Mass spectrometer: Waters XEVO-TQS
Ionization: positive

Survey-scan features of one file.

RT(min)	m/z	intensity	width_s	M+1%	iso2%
8.45	138.391	3.0e6	14	-	-
8.45	177.306	3.0e6	9	-	-
8.45	103.124	2.4e6	28	-	-
8.45	134.615	2.2e6	7	-	-
8.47	174.106	3.6e6	35	-	-
8.47	219.486	3.1e6	6	-	-
8.47	61.265	3.1e6	14	-	-
8.47	180.314	2.6e6	19	-	-
8.47	89.107	2.6e6	5	-	-
8.47	262.817	2.3e6	6	-	-
8.49	256.609	3.8e6	66	-	-
8.49	194.652	3.4e6	11	-	-
8.49	139.351	3.4e6	11	-	-
8.49	102.932	3.2e6	9	-	-
8.51	256.545	3.3e6	26	-	-
8.51	119.510	3.1e6	7	-	-
8.51	175.834	3.1e6	10	-	-
8.51	256.481	3.0e6	81	-	-
8.51	272.738	3.0e6	11	-	-
8.51	272.930	2.8e6	10	-	-
8.52	192.155	3.8e6	17	-	-
8.52	132.887	3.1e6	10	-	-
8.52	174.234	3.1e6	20	-	-
8.52	122.070	2.7e6	8	-	-
8.54	288.803	3.4e6	44	-	-
8.54	121.686	2.8e6	20	-	-
8.54	194.588	2.7e6	7	-	-
8.56	256.801	3.8e6	54	-	-
8.56	189.467	3.7e6	38	-	-
8.56	121.814	3.5e6	16	-	-
8.56	103.060	3.5e6	22	-	-
8.56	132.567	2.9e6	15	-	-
8.56	102.804	2.9e6	13	-	-
8.56	148.056	2.9e6	9	-	-
8.56	272.994	2.8e6	11	-	-
8.56	176.090	2.8e6	12	-	-
8.56	228.830	2.8e6	7	-	-
8.56	139.863	2.8e6	8	-	-
8.56	189.403	2.7e6	24	-	-
8.56	288.675	2.6e6	5	-	-
8.56	139.799	2.6e6	6	-	-
8.56	120.278	2.4e6	11	-	-
8.57	150.296	3.4e6	20	-	-
8.57	137.815	3.3e6	13	-	-
8.57	142.679	3.1e6	7	-	-
8.57	142.615	3.0e6	13	-	-
8.57	177.370	2.7e6	7	-	-
8.57	134.807	2.6e6	43	-	-
8.57	134.999	2.4e6	9	-	-
8.57	132.439	2.4e6	19	-	-
8.57	110.805	2.3e6	11	-	-
8.57	102.996	2.3e6	15	-	-
8.57	161.753	2.0e6	13	-	-
8.59	191.707	3.0e6	40	-	-
8.59	165.081	2.5e6	9	-	-
8.59	125.014	2.5e6	11	-	-
8.61	300.644	3.2e6	17	-	-
8.61	288.483	3.1e6	12	-	-
8.61	216.605	3.1e6	75	-	-
8.61	228.702	2.9e6	10	-	-
8.61	173.466	2.9e6	58	-	-
8.61	300.964	2.8e6	15	-	-
8.61	134.679	2.6e6	7	-	-
8.61	147.992	2.5e6	11	-	-
8.61	116.949	2.5e6	13	-	-
8.61	148.120	2.3e6	10	-	-
8.61	177.754	2.1e6	14	-	-
8.62	172.890	3.7e6	24	-	-
8.62	226.590	2.9e6	16	-	-
8.62	175.642	2.9e6	12	-	-
8.62	191.579	2.6e6	14	-	-
8.64	172.826	2.5e6	9	-	-
8.64	175.386	2.5e6	10	-	-
8.64	229.086	2.0e6	11	-	-
8.64	289.059	1.9e6	10	-	-
8.66	227.294	3.1e6	11	-	-
8.66	139.735	2.9e6	22	-	-
8.66	102.868	2.7e6	11	-	-
8.66	132.823	2.4e6	16	-	-
8.66	88.979	2.4e6	33	-	-
8.67	142.935	3.3e6	45	-	-
8.67	129.686	3.1e6	24	-	-
8.67	75.346	2.6e6	41	-	-
8.67	147.416	2.5e6	15	-	-
8.67	147.480	2.1e6	10	-	-
8.69	227.230	3.6e6	55	-	-
8.69	176.026	3.5e6	16	-	-
8.69	288.995	3.4e6	20	-	-
8.69	132.759	3.0e6	42	-	-
8.69	139.607	2.8e6	14	-	-
8.69	226.654	2.8e6	19	-	-
8.69	88.915	2.4e6	14	-	-
8.69	282.787	2.2e6	15	-	-
8.69	300.836	2.0e6	11	-	-
8.69	147.864	1.9e6	9	-	-
8.71	194.716	3.6e6	31	-	-
8.71	256.929	3.4e6	19	-	-
8.71	189.595	2.8e6	55	-	-
8.71	194.780	2.8e6	18	-	-
8.71	256.417	2.7e6	18	-	-
8.71	134.871	2.6e6	8	-	-
8.71	173.274	2.4e6	18	-	-
8.71	120.342	2.4e6	10	-	-
8.72	206.685	2.7e6	8	-	-
8.72	137.751	2.6e6	8	-	-
8.72	172.762	2.2e6	10	-	-
8.74	289.123	2.8e6	5	-	-
8.76	161.817	3.2e6	15	-	-
8.76	130.070	2.7e6	8	-	-
8.76	119.446	2.6e6	9	-	-
8.76	162.009	2.4e6	8	-	-
8.76	139.799	2.1e6	10	-	-
8.77	173.210	3.1e6	37	-	-
8.77	218.397	2.8e6	24	-	-
8.77	191.515	2.7e6	31	-	-
8.77	122.198	2.7e6	10	-	-
8.77	192.155	2.5e6	8	-	-
8.77	142.679	2.5e6	13	-	-
8.79	194.908	3.3e6	17	-	-
8.79	161.945	2.8e6	16	-	-
8.79	172.890	2.7e6	14	-	-
8.79	175.962	2.5e6	16	-	-
8.79	272.674	2.2e6	6	-	-
8.79	164.633	2.0e6	11	-	-
8.79	262.817	1.8e6	6	-	-
8.81	138.391	3.4e6	27	-	-
8.81	116.693	2.6e6	9	-	-
8.81	192.219	2.4e6	6	-	-
8.81	194.588	2.4e6	14	-	-
8.81	110.933	2.3e6	8	-	-
8.81	174.234	2.3e6	7	-	-
8.81	272.930	2.3e6	15	-	-
8.81	194.844	2.2e6	14	-	-
8.81	129.622	2.2e6	5	-	-
8.82	129.750	3.2e6	38	-	-
8.82	279.394	2.9e6	26	-	-
8.82	194.652	2.6e6	7	-	-
8.82	137.559	2.6e6	8	-	-
8.82	139.479	2.3e6	8	-	-
8.82	142.615	2.3e6	8	-	-
8.82	102.996	2.2e6	9	-	-
8.82	139.863	2.1e6	5	-	-
8.82	164.825	2.1e6	9	-	-
8.84	282.915	2.8e6	7	-	-
8.84	102.932	2.7e6	19	-	-
8.84	206.941	2.6e6	21	-	-
8.84	289.059	2.4e6	9	-	-
8.84	288.675	2.4e6	13	-	-
8.84	206.621	2.1e6	6	-	-
8.86	116.821	3.1e6	20	-	-
8.86	137.943	3.0e6	18	-	-
8.86	175.386	2.9e6	6	-	-
8.86	88.851	2.9e6	7	-	-
8.86	133.143	2.5e6	16	-	-
8.86	111.061	2.5e6	9	-	-
8.87	129.686	2.6e6	4	-	-
8.87	176.154	2.5e6	10	-	-
8.87	116.629	2.2e6	10	-	-
8.87	177.946	2.0e6	16	-	-
8.89	175.706	3.6e6	42	-	-
8.89	288.867	3.3e6	42	-	-
8.89	121.238	2.7e6	34	-	-
8.89	137.495	1.8e6	10	-	-
8.91	130.006	3.7e6	34	-	-
8.91	229.022	3.3e6	11	-	-
8.91	138.455	3.2e6	38	-	-
8.91	272.994	3.2e6	5	-	-
8.91	142.807	3.2e6	17	-	-
8.91	174.298	3.2e6	12	-	-
8.91	190.235	3.0e6	20	-	-
8.91	135.063	2.4e6	13	-	-
8.91	179.162	2.1e6	15	-	-
8.91	272.610	1.8e6	5	-	-
8.92	176.346	3.0e6	13	-	-
8.92	192.155	2.9e6	29	-	-
8.92	175.578	2.3e6	7	-	-
8.94	289.187	2.9e6	13	-	-
8.94	124.694	2.4e6	24	-	-
8.94	175.514	2.4e6	7	-	-
8.94	132.439	2.4e6	11	-	-
8.94	89.043	2.3e6	15	-	-
8.94	138.071	2.1e6	12	-	-
8.94	124.886	1.9e6	9	-	-
8.96	125.014	3.1e6	12	-	-
8.96	192.219	3.0e6	7	-	-
8.96	137.623	2.7e6	74	-	-
8.96	121.622	2.3e6	33	-	-
8.97	219.358	3.3e6	6	-	-
8.97	216.541	3.3e6	28	-	-
8.97	119.510	2.6e6	16	-	-
8.97	194.972	2.6e6	26	-	-
8.97	163.481	2.5e6	8	-	-
8.97	161.881	2.0e6	13	-	-
8.99	139.223	3.6e6	30	-	-
8.99	227.294	3.1e6	16	-	-
8.99	122.070	2.9e6	22	-	-
8.99	172.698	2.7e6	20	-	-
8.99	89.107	2.5e6	8	-	-
8.99	124.822	2.4e6	21	-	-
8.99	206.749	2.1e6	14	-	-
8.99	147.416	1.8e6	8	-	-
9.01	115.925	2.4e6	5	-	-
9.02	122.134	3.3e6	23	-	-
9.02	226.654	2.7e6	34	-	-
9.02	202.844	2.5e6	17	-	-
9.02	288.483	2.3e6	19	-	-
9.02	176.218	1.9e6	8	-	-
9.04	138.135	3.1e6	20	-	-
9.04	142.743	2.7e6	73	-	-
9.04	192.859	2.2e6	11	-	-
9.04	138.071	1.6e6	11	-	-
9.06	130.070	3.1e6	10	-	-
9.06	137.751	2.8e6	29	-	-
9.06	142.999	2.7e6	18	-	-
9.06	172.762	2.2e6	10	-	-
9.07	194.652	2.8e6	13	-	-
9.07	175.578	2.5e6	37	-	-
9.07	256.417	2.0e6	7	-	-
9.07	110.677	1.7e6	11	-	-
9.09	164.313	2.7e6	24	-	-
9.09	130.134	2.5e6	6	-	-
9.09	88.851	2.4e6	7	-	-
9.09	131.799	2.0e6	7	-	-
9.11	176.154	2.5e6	21	-	-
9.11	272.674	2.0e6	16	-	-
9.11	117.141	2.0e6	10	-	-
9.12	137.687	3.0e6	43	-	-
9.12	288.931	2.0e6	7	-	-
9.12	147.992	1.9e6	10	-	-
9.12	177.434	1.9e6	8	-	-
9.12	134.871	1.9e6	5	-	-
9.12	288.419	1.9e6	6	-	-
9.12	178.778	1.8e6	8	-	-
9.14	288.291	3.3e6	13	-	-
9.14	148.312	3.2e6	56	-	-
9.14	183.771	2.7e6	14	-	-
9.14	122.262	2.1e6	17	-	-
9.14	147.800	2.1e6	13	-	-
9.14	173.146	2.0e6	24	-	-
9.16	226.590	2.5e6	17	-	-
9.16	111.125	2.5e6	7	-	-
9.16	227.358	1.8e6	14	-	-
9.16	147.416	1.6e6	9	-	-
9.17	175.770	3.7e6	57	-	-
9.17	176.346	3.1e6	25	-	-
9.17	191.707	3.1e6	39	-	-
9.17	216.477	2.4e6	6	-	-
9.17	143.255	2.0e6	8	-	-
9.17	189.403	2.0e6	11	-	-
9.17	142.615	1.8e6	6	-	-
9.19	217.117	2.9e6	17	-	-
9.19	161.945	2.6e6	9	-	-
9.19	177.882	2.5e6	9	-	-
9.19	120.278	2.2e6	12	-	-
9.19	164.697	2.0e6	10	-	-
9.19	88.659	1.9e6	6	-	-
9.21	207.005	3.2e6	10	-	-
9.21	121.814	2.7e6	62	-	-
9.21	288.355	2.7e6	14	-	-
9.21	189.659	2.6e6	19	-	-
9.21	119.446	2.3e6	22	-	-
9.21	131.863	2.1e6	13	-	-
9.21	131.735	1.9e6	7	-	-
9.21	130.134	1.9e6	9	-	-
9.22	140.055	2.5e6	7	-	-
9.22	139.607	2.3e6	6	-	-
9.22	137.495	2.3e6	15	-	-
9.22	129.686	2.1e6	25	-	-
9.22	124.630	2.1e6	8	-	-
9.22	238.559	2.0e6	11	-	-
9.22	217.437	2.0e6	7	-	-
9.22	143.063	1.9e6	7	-	-
9.24	174.106	3.7e6	34	-	-
9.24	173.594	3.5e6	34	-	-
9.24	125.142	2.7e6	12	-	-
9.24	218.077	2.6e6	7	-	-
9.24	138.199	2.5e6	10	-	-
9.24	189.467	2.1e6	28	-	-
9.24	217.501	2.0e6	8	-	-
9.24	129.814	1.6e6	5	-	-
9.26	289.123	3.3e6	10	-	-
9.26	142.551	2.8e6	20	-	-
9.26	184.027	2.6e6	22	-	-
9.26	88.787	2.4e6	23	-	-
9.27	190.299	2.8e6	41	-	-
9.27	150.296	2.4e6	26	-	-
9.27	130.070	2.1e6	27	-	-
9.27	228.958	2.0e6	7	-	-
9.27	131.991	1.8e6	8	-	-
9.29	256.545	3.2e6	48	-	-
9.29	272.610	2.6e6	14	-	-
9.29	256.289	1.8e6	8	-	-
9.31	117.013	3.0e6	23	-	-
9.31	137.815	2.6e6	43	-	-
9.31	135.127	2.1e6	9	-	-
9.31	288.803	2.0e6	23	-	-
9.31	124.566	1.6e6	10	-	-
9.32	206.749	3.3e6	20	-	-
9.32	120.278	3.0e6	5	-	-
9.32	137.559	2.9e6	21	-	-
9.32	219.358	2.7e6	7	-	-
9.32	161.433	2.7e6	9	-	-
9.32	173.082	2.5e6	10	-	-
9.32	227.294	2.4e6	34	-	-
9.32	129.942	2.3e6	12	-	-
9.32	282.851	1.5e6	7	-	-
9.34	149.336	3.4e6	4	-	-
9.34	288.611	2.6e6	12	-	-
9.34	88.915	2.2e6	20	-	-
9.34	288.995	2.0e6	12	-	-
9.34	88.979	1.9e6	9	-	-
9.34	116.437	1.8e6	16	-	-
9.34	216.477	1.8e6	4	-	-
9.34	177.690	1.8e6	8	-	-
9.36	110.741	2.8e6	11	-	-
9.36	142.679	2.8e6	28	-	-
9.36	147.928	2.5e6	10	-	-
9.36	288.419	2.0e6	17	-	-
9.36	161.625	2.0e6	19	-	-
9.37	129.750	2.3e6	24	-	-
9.37	139.223	2.3e6	14	-	-
9.37	148.056	2.2e6	11	-	-
9.37	178.074	1.9e6	13	-	-
9.37	177.946	1.9e6	8	-	-
9.39	160.409	2.7e6	10	-	-
9.39	142.999	2.6e6	23	-	-
9.39	134.935	2.4e6	38	-	-
9.39	161.881	2.3e6	19	-	-
9.39	139.863	2.0e6	10	-	-
9.41	216.669	3.8e6	20	-	-
9.41	134.487	2.3e6	18	-	-
9.41	173.274	2.1e6	8	-	-
9.41	124.886	2.0e6	15	-	-
9.42	174.170	2.8e6	24	-	-
9.42	216.541	2.5e6	36	-	-
9.42	117.205	2.5e6	22	-	-
9.42	175.514	2.5e6	16	-	-
9.42	163.481	2.3e6	19	-	-
9.42	173.338	2.3e6	24	-	-
9.42	195.164	2.3e6	10	-	-
9.42	147.416	2.1e6	11	-	-
9.42	184.219	2.0e6	13	-	-
9.44	207.069	3.0e6	11	-	-
9.44	131.607	2.5e6	11	-	-
9.44	138.199	2.5e6	24	-	-
9.44	194.716	2.2e6	14	-	-
9.44	129.814	2.0e6	7	-	-
9.44	88.851	2.0e6	12	-	-
9.44	124.822	1.8e6	12	-	-
9.44	147.544	1.8e6	10	-	-
9.46	288.675	2.5e6	6	-	-
9.46	178.010	2.5e6	17	-	-
9.46	162.265	2.1e6	11	-	-
9.46	172.890	2.1e6	13	-	-
9.46	228.894	1.9e6	7	-	-
9.47	130.134	2.5e6	6	-	-
9.47	120.278	2.5e6	16	-	-
9.47	163.545	2.1e6	15	-	-
9.47	110.997	1.9e6	6	-	-
9.47	288.355	1.6e6	9	-	-
9.51	139.671	1.8e6	10	-	-
9.52	202.588	2.2e6	24	-	-
9.54	194.908	2.4e6	25	-	-
9.54	143.063	2.3e6	16	-	-
9.54	202.652	2.2e6	13	-	-
9.54	133.975	2.1e6	11	-	-
9.54	161.369	1.9e6	15	-	-
9.54	164.313	1.8e6	10	-	-
9.56	194.780	2.1e6	10	-	-
9.57	142.807	2.9e6	35	-	-
9.57	130.262	2.5e6	34	-	-
9.57	161.753	2.0e6	15	-	-
9.57	216.413	1.6e6	9	-	-
9.59	121.558	2.8e6	25	-	-
9.59	174.298	2.7e6	26	-	-
9.59	173.082	2.0e6	8	-	-
9.59	150.360	1.9e6	10	-	-
9.59	181.211	1.6e6	7	-	-
9.59	143.191	1.6e6	11	-	-
9.61	163.737	3.4e6	15	-	-
9.61	88.659	2.4e6	18	-	-
9.61	177.818	2.3e6	8	-	-
9.61	131.671	2.3e6	36	-	-
9.61	138.135	2.2e6	15	-	-
9.61	160.025	1.9e6	9	-	-
9.61	88.979	1.4e6	9	-	-
9.62	143.255	2.1e6	9	-	-
9.62	131.863	1.7e6	8	-	-
9.62	163.481	1.6e6	6	-	-
9.64	256.417	2.6e6	24	-	-
9.64	121.622	2.0e6	25	-	-
9.66	177.370	1.9e6	8	-	-
9.66	161.817	1.5e6	9	-	-
9.67	137.943	3.0e6	12	-	-
9.67	162.073	2.3e6	12	-	-
9.67	121.494	2.2e6	14	-	-
9.67	194.716	2.1e6	19	-	-
9.67	139.031	2.0e6	8	-	-
9.67	75.346	1.9e6	14	-	-
9.67	206.813	1.7e6	11	-	-
